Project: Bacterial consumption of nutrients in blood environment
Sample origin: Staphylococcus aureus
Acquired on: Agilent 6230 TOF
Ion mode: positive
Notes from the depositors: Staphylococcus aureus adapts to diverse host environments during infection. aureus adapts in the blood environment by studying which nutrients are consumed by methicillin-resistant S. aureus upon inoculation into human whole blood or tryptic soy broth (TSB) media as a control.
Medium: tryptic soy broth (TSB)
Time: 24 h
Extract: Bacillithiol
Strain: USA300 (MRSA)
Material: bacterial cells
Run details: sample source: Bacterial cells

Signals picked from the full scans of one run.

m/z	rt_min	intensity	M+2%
551.509	2.56	1.2e5	-
227.181	2.65	7.5e4	-
305.167	2.73	7.1e4	-
79.021	2.76	1.2e5	-
745.502	2.76	1.1e5	-
222.103	2.78	7.6e5	-
465.176	2.78	3.3e5	-
244.085	2.78	2.1e5	-
204.091	2.78	1.4e5	-
285.112	2.78	1.3e5	-
302.127	2.78	8.8e4	-
394.177	2.96	1.9e5	4
284.106	2.96	7.8e4	-
123.056	3.05	2.5e6	-
311.140	3.05	7.9e5	2
164.085	3.05	4.0e5	-
124.087	3.05	2.6e5	-
305.135	3.05	2.4e5	-
181.101	3.05	2.3e5	-
599.281	3.05	1.1e5	7
289.157	3.06	2.4e5	3
349.185	3.10	5.6e4	-
349.147	3.25	6.6e4	-
267.113	3.35	5.7e4	-
383.154	3.60	3.3e5	-
259.110	3.68	9.1e4	-
847.552	3.68	7.3e4	15
825.570	3.70	5.9e4	15
568.463	3.90	8.8e4	14
334.245	3.90	6.3e4	-
554.447	3.90	6.1e4	13
205.065	3.98	1.8e5	-
246.093	4.03	1.7e5	-
540.432	4.03	1.6e5	8
263.108	4.03	1.1e5	-
478.328	4.18	1.7e5	8
299.128	4.25	1.8e5	6
151.088	4.25	9.9e4	-
205.084	4.33	3.2e6	5
204.093	4.38	1.1e5	-
282.126	4.40	1.4e5	-
298.104	4.41	2.8e5	-
475.333	4.45	7.9e5	5
468.448	4.45	4.4e5	5
440.417	4.56	7.0e5	5
65.019	4.60	5.7e4	-
516.250	4.61	8.3e4	-
415.050	4.63	6.8e4	-
256.174	4.65	1.2e5	-
180.103	4.68	5.6e5	-
393.253	4.68	7.7e4	-
81.031	4.73	1.9e6	-
197.119	4.73	1.1e5	-
132.138	4.73	5.8e4	-
342.271	4.76	6.3e4	-
105.042	4.78	3.7e6	-
122.058	4.80	4.9e6	-
163.087	4.80	8.3e5	-
82.034	4.80	7.6e4	-
140.078	4.81	1.2e5	-
328.292	4.83	1.0e5	-
64.016	4.86	2.1e6	-
139.075	4.91	1.6e6	-
146.071	4.91	4.0e5	-
106.045	4.91	2.0e5	-
214.258	4.96	1.4e5	-
179.075	4.96	8.6e4	-
74.097	5.00	1.4e6	-
90.976	5.05	6.7e4	-
186.225	5.08	1.4e5	-
268.110	5.10	2.1e5	3
274.280	5.13	9.7e4	-
174.042	5.15	1.9e5	-
152.063	5.15	1.3e5	-
215.070	5.15	8.0e4	-
262.186	5.16	5.5e4	-
548.362	5.23	6.2e4	-
205.097	5.25	9.1e4	-
489.216	5.25	5.4e4	-
452.232	5.26	1.5e5	-
166.089	5.30	1.6e6	-
353.230	5.30	5.1e5	4
224.133	5.30	2.4e5	-
367.246	5.31	2.1e6	4
207.118	5.31	5.1e5	-
120.083	5.31	7.3e4	-
430.251	5.33	2.7e6	4
474.277	5.33	9.0e4	-
309.056	5.33	5.6e4	-
265.092	5.35	1.1e6	5
287.074	5.35	2.1e5	-
551.151	5.35	8.5e4	-
573.133	5.35	7.4e4	15
529.169	5.35	6.3e4	-
374.225	5.36	1.0e5	-
256.182	5.36	9.9e4	-
256.052	5.36	6.1e4	-
130.160	5.38	2.8e6	-
171.189	5.38	1.2e5	-
312.237	5.38	9.7e4	-
188.205	5.38	6.8e4	-
228.238	5.40	6.1e5	1
182.085	5.40	3.0e5	-
416.236	5.40	8.0e4	-
314.180	5.43	2.3e5	-
223.114	5.43	1.8e5	-
187.148	5.43	8.6e4	-
250.233	5.43	7.2e4	-
132.103	5.45	8.1e6	-
173.132	5.45	5.3e6	-
190.148	5.45	1.6e6	-
86.096	5.45	7.2e5	-
272.192	5.45	5.9e5	2
252.115	5.45	2.2e5	-
134.114	5.45	1.2e5	-
333.035	5.45	8.6e4	-
192.160	5.45	6.7e4	-
355.017	5.45	5.8e4	-
510.036	5.45	5.4e4	-
144.984	5.46	1.4e5	-
222.117	5.46	1.3e5	-
226.089	5.46	6.7e4	-
146.982	5.46	6.5e4	-
178.012	5.46	6.3e4	-
134.046	5.48	1.9e6	1
150.061	5.48	7.0e5	5
175.075	5.48	4.8e5	-
192.091	5.48	3.7e5	-
415.050	5.48	8.6e4	62
88.039	5.48	7.7e4	-
74.024	5.48	6.9e4	-
208.106	5.48	5.5e4	-
221.080	5.51	1.2e5	-
146.118	5.53	1.1e5	-
358.265	5.53	9.5e4	-
229.126	5.53	6.2e4	-
191.090	5.55	4.7e5	-
330.234	5.55	1.8e5	-
133.078	5.56	1.5e6	-
134.078	5.56	1.5e5	-
298.208	5.56	5.5e4	-
460.261	5.58	2.5e5	5
306.119	5.58	1.9e5	-
282.127	5.58	9.6e4	-
206.107	5.60	4.1e5	-
317.102	5.60	3.0e5	-
295.120	5.60	2.1e5	-
348.217	5.60	2.1e5	8
84.044	5.60	2.0e5	-
148.062	5.61	8.2e6	1
130.051	5.61	2.5e5	-
188.132	5.61	1.9e5	-
102.055	5.61	1.8e5	-
170.045	5.61	1.3e5	-
361.066	5.61	1.1e5	-
386.167	5.61	8.8e4	8
552.082	5.61	7.3e4	-
330.139	5.61	7.1e4	-
383.049	5.61	6.8e4	-
159.116	5.63	1.1e6	-
258.115	5.63	9.2e4	-
192.028	5.63	7.0e4	-
102.100	5.66	9.9e4	-
189.093	5.70	1.2e6	1
118.086	5.76	3.1e6	-
176.132	5.76	5.4e5	-
72.081	5.76	3.9e5	-
119.095	5.76	1.9e5	-
300.164	5.76	9.3e4	-
160.111	5.80	3.2e6	-
197.119	5.80	7.2e4	-
122.058	5.81	3.2e6	-
139.074	5.81	1.1e6	-
163.087	5.81	5.2e5	-
180.103	5.81	3.6e5	-
106.045	5.81	1.3e5	-
205.065	5.81	7.4e4	-
246.093	5.81	6.7e4	-
316.220	5.85	1.6e6	3
171.153	5.85	7.5e5	-
178.076	5.85	5.0e5	-
175.076	5.85	1.4e5	-
134.118	5.85	7.9e4	-
179.088	5.85	6.4e4	-
211.075	5.86	8.4e4	-
338.216	5.86	7.4e4	-
156.141	5.88	1.1e6	-
197.168	5.88	8.7e4	-
58.066	5.90	6.5e5	-
167.083	5.90	1.4e5	-
360.245	5.90	1.3e5	5
254.132	5.91	6.9e4	-
248.228	5.93	8.7e5	2
118.063	5.93	3.4e5	-
163.114	5.93	2.4e5	-
353.128	5.93	6.0e4	21
145.099	5.95	3.5e6	-
286.148	5.95	4.6e5	-
60.056	5.95	4.0e5	-
113.071	5.95	2.4e5	-
